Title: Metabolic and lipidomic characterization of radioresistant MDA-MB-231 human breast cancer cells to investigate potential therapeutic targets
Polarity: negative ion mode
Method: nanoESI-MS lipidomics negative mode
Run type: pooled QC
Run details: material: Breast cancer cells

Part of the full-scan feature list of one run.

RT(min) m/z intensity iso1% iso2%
0.20 533.2 2.7e3 - -
0.20 832.1 2.7e3 - -
0.20 1061.8 2.5e3 - -
0.20 1091.5 1.9e3 - -
0.20 626.5 1.9e3 - -
0.20 732.3 1.7e3 - -
0.20 1030.6 1.7e3 - -
0.20 1059.6 1.6e3 - -
0.20 604.3 1.6e3 - -
0.21 762.3 3.5e3 - -
0.21 776.5 3.2e3 - -
0.21 791.4 2.7e3 - -
0.21 837.7 2.5e3 - -
0.21 1089.7 2.3e3 - -
0.21 598.8 2.0e3 - -
0.21 1069.2 1.8e3 75 -
0.21 555.4 1.8e3 - -
0.21 1061.4 1.8e3 - -
0.21 841.5 1.6e3 - -
0.21 805.5 3.6e3 - -
0.21 775.6 3.5e3 - -
0.21 834.6 3.3e3 - -
0.21 604.9 2.2e3 - -
0.21 1013.5 2.1e3 97 -
0.21 745.6 2.1e3 - -
0.21 866.5 2.1e3 - -
0.21 883.6 2.0e3 - -
0.21 553.0 1.9e3 - -
0.21 803.5 1.9e3 - -
0.21 576.0 4.2e3 - -
0.21 550.1 4.1e3 - -
0.21 577.1 3.2e3 - -
0.21 508.6 2.8e3 - -
0.21 831.3 2.7e3 - -
0.21 721.6 2.6e3 - -
0.21 484.2 2.4e3 - -
0.21 642.2 2.3e3 - -
0.21 644.1 2.3e3 - -
0.21 764.4 2.3e3 - -
0.21 634.7 2.2e3 - -
0.21 643.1 2.1e3 - -
0.21 600.6 2.0e3 - -
0.21 1055.5 1.8e3 98 -
0.21 791.1 1.7e3 - -
0.21 548.7 1.6e3 - -
0.21 843.3 1.6e3 - -
0.21 587.6 4.5e3 - -
0.21 556.8 4.2e3 - -
0.21 539.4 4.1e3 - -
0.21 595.5 4.0e3 - -
0.21 613.8 3.8e3 - -
0.21 639.8 3.0e3 - -
0.21 533.0 2.8e3 - -
0.21 792.5 2.7e3 - -
0.21 622.8 2.2e3 - -
0.21 1082.4 2.0e3 70 -
0.21 847.4 1.7e3 - -
0.21 617.1 3.5e3 - -
0.21 590.7 2.5e3 - -
0.21 507.1 2.4e3 - -
0.21 816.4 2.3e3 - -
0.21 773.6 2.3e3 - -
0.21 648.2 2.1e3 - -
0.21 811.1 1.9e3 - -
0.21 821.6 1.9e3 - -
0.21 744.7 1.9e3 - -
0.21 1060.4 1.8e3 - -
0.21 666.2 1.8e3 - -
0.21 483.4 1.7e3 - -
0.21 1024.6 1.6e3 - -
0.22 750.7 3.4e3 47 -
0.22 831.6 2.8e3 - -
0.22 568.7 2.8e3 - -
0.22 639.5 2.2e3 - -
0.22 639.1 1.9e3 - -
0.22 791.8 1.7e3 - -
0.22 508.8 4.3e3 - -
0.22 607.7 3.7e3 - -
0.22 774.6 2.9e3 - -
0.22 552.4 2.4e3 - -
0.22 605.8 2.0e3 - -
0.22 783.2 2.0e3 - -
0.22 659.2 1.8e3 - -
0.22 722.8 1.8e3 - -
0.22 618.3 3.4e3 - -
0.22 550.5 3.3e3 - -
0.22 791.5 2.6e3 - -
0.22 837.4 2.6e3 - -
0.22 1070.5 2.5e3 - -
0.22 744.6 2.5e3 - -
0.22 620.9 2.0e3 - -
0.22 1044.1 1.9e3 - -
0.22 1013.4 1.8e3 - -
0.22 648.1 1.8e3 - -
0.22 1032.4 1.6e3 - -
0.22 588.3 4.5e3 - -
0.22 593.4 3.4e3 - -
0.22 591.2 3.2e3 - -
0.22 567.7 3.1e3 - -
0.22 606.3 2.9e3 - -
0.22 617.8 2.5e3 - -
0.22 883.5 2.4e3 - -
0.22 820.5 2.3e3 - -
0.22 623.2 2.3e3 - -
0.22 845.5 2.2e3 - -
0.22 1096.6 1.8e3 - -
0.22 793.4 1.8e3 - -
0.22 793.6 1.6e3 - -
0.22 612.1 4.8e3 - -
0.22 560.1 4.5e3 - -
0.22 864.7 3.7e3 - -
0.22 641.1 2.3e3 - -
0.23 567.0 4.8e3 - -
0.23 580.2 4.2e3 - -
0.23 750.5 3.3e3 - -
0.23 838.5 2.6e3 - -
0.23 1061.4 2.5e3 - -
0.23 844.4 2.4e3 - -
0.23 1055.6 1.8e3 - -
0.23 628.2 1.7e3 - -
0.23 857.5 1.7e3 - -
0.23 720.6 1.7e3 - -
0.23 560.5 4.7e3 - -
0.23 581.5 2.5e3 - -
0.23 601.9 1.9e3 - -
0.23 875.4 1.9e3 - -
0.23 863.8 4.4e3 - -
0.23 537.8 3.6e3 - -
0.23 804.4 3.0e3 - -
0.23 862.6 2.8e3 - -
0.23 733.4 2.4e3 - -
0.23 556.0 2.1e3 - -
0.23 1031.7 2.0e3 - -
0.23 628.2 1.9e3 - -
0.23 621.9 1.8e3 - -
0.23 1043.4 1.7e3 - -
0.23 1056.2 1.7e3 - -
0.23 549.1 2.8e3 - -
0.23 601.0 2.6e3 - -
0.23 636.8 2.2e3 - -
0.23 621.1 1.9e3 - -
0.23 836.9 1.9e3 - -
0.23 1090.4 1.7e3 - -
0.23 838.2 1.7e3 - -
0.24 615.7 4.0e3 - -
0.24 552.1 3.8e3 - -
0.24 806.5 3.8e3 - -
0.24 836.3 3.3e3 - -
0.24 600.1 3.2e3 - -
0.24 814.5 2.3e3 - -
0.24 1014.6 2.3e3 66 -
0.24 638.1 2.1e3 - -
0.24 842.1 2.0e3 - -
0.24 1097.5 1.9e3 - -
0.24 1030.6 1.7e3 - -
0.24 820.2 1.7e3 - -
0.24 783.9 3.8e3 - -
0.24 533.9 3.6e3 - -
0.24 569.2 3.1e3 50 -
0.24 557.7 3.0e3 - -
0.24 888.6 2.9e3 - -
0.24 1038.6 2.9e3 - -
0.24 722.5 2.7e3 - -
0.24 766.6 2.6e3 - -
0.24 1065.1 2.4e3 - -
0.24 864.2 2.0e3 - -
0.24 575.1 1.8e3 - -
0.24 1073.0 1.7e3 - -
0.24 588.8 4.0e3 - -
0.24 598.0 3.8e3 - -
0.24 820.4 2.6e3 - -
0.24 617.4 2.3e3 - -
0.24 911.6 2.1e3 - -
0.24 1027.8 1.7e3 - -
0.24 732.5 1.7e3 - -
0.24 578.8 2.8e3 - -
0.24 812.5 2.8e3 - -
0.24 549.3 2.8e3 - -
0.24 550.6 2.4e3 - -
0.24 623.3 2.3e3 - -
0.24 792.4 2.3e3 - -
0.24 840.3 2.1e3 - -
0.24 1034.9 2.1e3 - -
0.24 764.6 2.0e3 - -
0.24 772.5 1.9e3 - -
0.24 814.7 1.7e3 - -
0.24 782.8 1.6e3 - -
0.24 790.3 4.6e3 - -
0.24 863.7 4.1e3 - -
0.24 810.4 3.8e3 - -
0.24 750.5 2.7e3 - -
0.24 1038.0 2.5e3 - -
0.24 889.6 2.1e3 - -
0.24 1036.6 1.7e3 - -
0.25 577.1 3.2e3 - -
0.25 783.3 2.6e3 - -
0.25 773.5 2.1e3 - -
0.25 1038.2 2.0e3 - -
0.25 626.5 2.0e3 - -
0.25 1086.0 1.9e3 - -
0.25 777.7 1.8e3 - -
0.25 1054.3 1.8e3 77 -
0.25 654.9 1.7e3 - -
0.25 577.7 4.7e3 - -
0.25 835.7 4.2e3 - -
0.25 614.2 3.9e3 - -
0.25 597.2 3.7e3 - -
0.25 567.4 3.6e3 - -
0.25 719.6 3.4e3 49 -
0.25 1041.9 2.8e3 - -
0.25 749.6 2.6e3 - -
0.25 1068.6 2.3e3 - -
0.25 619.3 2.3e3 - -
0.25 845.4 2.0e3 - -
0.25 777.5 1.9e3 - -
0.25 815.5 1.9e3 - -
0.25 625.0 1.7e3 - -
0.25 902.6 1.7e3 - -
0.25 511.0 4.3e3 - -
0.25 576.1 4.0e3 - -
0.25 832.5 3.1e3 - -
0.25 622.9 2.8e3 - -
0.25 1086.7 2.6e3 - -
0.25 774.7 2.2e3 - -
0.25 623.3 1.9e3 - -
0.25 1034.1 1.8e3 - -
0.25 763.5 1.6e3 - -
0.25 587.9 4.3e3 - -
0.25 593.5 3.1e3 - -
0.25 550.7 2.9e3 - -
0.25 512.1 2.7e3 - -
0.25 1062.1 2.2e3 - -
0.25 1086.0 2.1e3 79 -
0.25 911.6 2.0e3 - -
0.25 745.7 1.9e3 - -
0.25 723.4 1.7e3 - -
0.25 761.7 4.0e3 - -
0.25 784.1 3.7e3 - -
0.25 597.8 2.6e3 - -
0.25 624.1 2.5e3 - -
0.25 570.2 1.9e3 - -
0.25 605.1 1.9e3 - -
0.25 1058.3 1.9e3 - -
0.25 913.6 1.7e3 - -
0.26 618.1 3.8e3 - -
0.26 785.0 3.7e3 - -
0.26 776.6 2.8e3 - -
0.26 1012.4 2.5e3 - -
0.26 883.6 2.4e3 - -
0.26 553.2 1.9e3 - -
0.26 1044.1 1.8e3 89 -
0.26 734.4 1.8e3 - -
0.26 654.5 1.8e3 - -
0.26 625.5 1.7e3 - -
0.26 774.5 3.9e3 - -
0.26 590.5 3.0e3 - -
0.26 783.5 3.0e3 - -
0.26 837.5 2.4e3 - -
0.26 871.5 2.4e3 - -
0.26 845.5 2.3e3 - -
0.26 622.1 2.2e3 - -
0.26 821.5 2.1e3 - -
0.26 1060.2 2.1e3 98 -
0.26 766.5 2.1e3 - -
0.26 532.6 2.0e3 - -
0.26 1056.2 1.9e3 - -
0.26 571.2 1.6e3 - -
0.26 594.7 4.7e3 - -
0.26 835.5 4.2e3 - -
0.26 806.8 3.6e3 - -
0.26 1068.6 2.9e3 - -
0.26 834.9 2.7e3 - -
0.26 721.5 2.7e3 - -
0.26 1065.0 2.6e3 - -
0.26 636.0 2.2e3 - -
0.26 778.5 2.0e3 - -
0.26 639.0 1.7e3 - -
0.26 534.4 4.1e3 - -
0.26 591.1 3.2e3 - -
0.26 719.5 2.8e3 - -
0.26 1030.3 2.1e3 - -
0.26 620.3 2.0e3 - -
0.26 890.6 1.9e3 - -
0.26 618.9 1.8e3 - -
0.26 817.6 1.8e3 - -
0.26 1087.3 1.8e3 - -
0.27 791.4 3.1e3 - -
0.27 512.1 2.4e3 - -
0.27 722.5 2.4e3 - -
0.27 857.5 2.1e3 - -
0.27 636.7 2.1e3 - -
0.27 744.7 1.8e3 - -
0.27 859.6 1.7e3 - -
0.27 814.4 1.7e3 - -
0.27 1045.5 1.6e3 - -
0.27 628.2 1.6e3 - -
0.27 747.8 4.1e3 - -
0.27 556.4 3.1e3 - -
0.27 831.7 2.6e3 - -
0.27 641.0 2.4e3 - -
0.27 1088.4 2.3e3 - -
0.27 1059.5 2.3e3 - -
0.27 575.5 2.0e3 - -
0.27 604.1 1.9e3 - -
0.27 819.0 1.8e3 - -
0.27 883.6 1.8e3 87 -
0.27 572.2 1.8e3 - -
0.27 785.1 4.7e3 - -
0.27 810.4 3.3e3 - -
0.27 1064.1 2.5e3 103 -
0.27 722.5 2.3e3 - -
0.27 541.1 1.7e3 - -
0.27 580.0 3.5e3 - -
0.27 819.5 3.0e3 76 -
0.27 771.6 2.3e3 - -
0.27 624.0 2.2e3 - -
0.27 625.1 2.2e3 - -
0.27 721.5 2.0e3 - -
0.27 776.9 2.0e3 - -
0.27 778.8 1.6e3 - -
0.27 632.9 3.3e3 - -
0.27 833.6 3.0e3 - -
0.27 648.2 2.6e3 - -
0.27 716.6 2.4e3 - -
0.27 751.5 1.9e3 - -
0.27 644.1 1.7e3 - -
0.27 732.6 1.6e3 - -
0.28 560.1 3.9e3 - -
0.28 639.9 2.5e3 - -
0.28 749.5 2.4e3 - -
0.28 650.2 2.3e3 - -
0.28 889.6 2.2e3 - -
0.28 620.1 2.1e3 - -
0.28 865.5 2.1e3 - -
0.28 1093.7 1.9e3 - -
0.28 604.5 1.7e3 - -
0.28 1066.5 2.9e3 - -
0.28 840.4 2.4e3 - -
0.28 844.4 2.2e3 - -
0.28 547.9 2.0e3 - -
0.28 623.1 2.0e3 - -
0.28 523.0 1.7e3 - -
0.28 667.1 1.7e3 - -
0.28 619.2 1.7e3 - -
0.28 607.5 4.1e3 - -
0.28 861.6 3.4e3 - -
0.28 617.0 3.4e3 - -
0.28 577.7 3.4e3 - -
0.28 1013.5 2.0e3 - -
0.28 732.3 1.8e3 - -
0.28 858.4 1.8e3 - -
0.28 1084.3 1.7e3 100 -
0.28 873.6 1.7e3 84 -
0.28 720.7 1.6e3 - -
0.28 511.3 4.2e3 - -
0.28 593.2 3.9e3 - -
0.28 631.2 3.4e3 - -
0.28 640.2 2.3e3 - -
0.28 627.1 2.2e3 - -
0.28 1095.1 1.9e3 69 -
0.28 635.5 1.8e3 - -
0.28 720.5 1.8e3 - -
0.28 1057.3 1.7e3 - -
0.28 1071.0 1.7e3 - -
0.28 1053.5 1.7e3 - -
0.28 1033.6 1.7e3 - -
0.28 621.3 1.6e3 - -
0.28 785.1 4.7e3 - -
0.28 550.2 3.7e3 - -
0.28 589.2 3.4e3 - -
0.28 819.4 3.3e3 - -
0.28 773.8 3.0e3 69 -
0.28 597.6 2.9e3 - -
0.28 642.1 2.5e3 - -
0.28 634.3 2.2e3 - -
0.28 657.0 2.2e3 - -
0.28 1068.4 2.1e3 103 -
0.28 1014.2 2.1e3 - -
0.28 1028.4 1.9e3 67 -
0.28 659.0 1.9e3 - -
0.29 836.5 3.9e3 - -
0.29 775.6 3.6e3 - -
0.29 1066.3 3.2e3 - -
0.29 630.9 2.5e3 - -
0.29 811.5 1.9e3 - -
0.29 869.6 1.9e3 - -
0.29 1089.8 1.8e3 - -
0.29 1050.1 1.6e3 - -
0.29 1095.6 1.6e3 85 -
0.29 618.4 2.6e3 - -
0.29 656.1 2.1e3 - -
0.29 634.9 2.0e3 - -
0.29 1085.1 1.8e3 - -
0.29 1030.4 1.6e3 - -
0.29 818.6 4.3e3 - -
0.29 630.8 3.3e3 - -
0.29 783.7 3.2e3 - -
0.29 638.1 2.5e3 - -
0.29 1014.5 2.5e3 - -
0.29 845.4 2.3e3 59 -
